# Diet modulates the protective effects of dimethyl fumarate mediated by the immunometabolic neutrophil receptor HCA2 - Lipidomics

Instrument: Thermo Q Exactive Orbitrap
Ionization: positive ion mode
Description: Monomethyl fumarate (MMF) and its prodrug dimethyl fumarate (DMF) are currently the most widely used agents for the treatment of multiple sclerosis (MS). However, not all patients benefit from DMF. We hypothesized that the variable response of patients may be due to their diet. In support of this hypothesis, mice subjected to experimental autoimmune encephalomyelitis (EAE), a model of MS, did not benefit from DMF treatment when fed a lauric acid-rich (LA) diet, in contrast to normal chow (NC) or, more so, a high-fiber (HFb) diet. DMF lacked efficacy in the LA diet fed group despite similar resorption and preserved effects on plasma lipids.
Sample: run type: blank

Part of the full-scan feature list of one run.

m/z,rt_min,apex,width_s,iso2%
897.878,28.33,1.6e4,11,-
1329.759,28.33,1.5e4,15,-
1318.739,28.35,2.5e4,154,-
1061.801,28.35,2.0e4,20,-
757.881,28.35,2.0e4,31,-
996.333,28.35,1.6e4,11,-
604.554,28.37,1.8e4,21,-
840.838,28.37,1.6e4,7,-
915.828,28.39,2.5e4,27,-
1016.802,28.39,2.3e4,9,-
1036.761,28.39,2.3e4,42,-
576.523,28.39,2.1e4,85,-
772.849,28.39,2.1e4,7,-
1210.792,28.39,2.1e4,16,-
469.329,28.39,1.8e4,28,-
1332.752,28.41,2.6e4,114,-
811.853,28.41,2.5e4,58,-
1195.769,28.41,2.2e4,20,-
721.650,28.41,2.1e4,59,-
591.589,28.41,2.1e4,8,-
858.838,28.41,1.8e4,19,-
1236.735,28.41,1.8e4,19,-
813.694,28.41,1.6e4,12,-
619.621,28.41,1.3e4,10,-
536.166,28.44,2.9e4,842,-
1009.808,28.44,2.3e4,15,-
979.806,28.44,1.9e4,15,-
666.591,28.44,1.4e4,10,-
1184.758,28.46,2.0e4,16,-
595.604,28.46,1.8e4,8,-
970.766,28.46,1.8e4,44,-
625.120,28.46,1.8e4,27,-
491.874,28.46,1.5e4,8,-
481.853,28.48,1.9e4,18,-
508.867,28.48,1.9e4,28,-
874.786,28.48,1.8e4,9,-
309.972,28.48,1.8e4,22,-
686.202,28.50,1.8e4,11,-
483.478,28.50,1.6e4,12,-
829.855,28.52,1.9e4,42,-
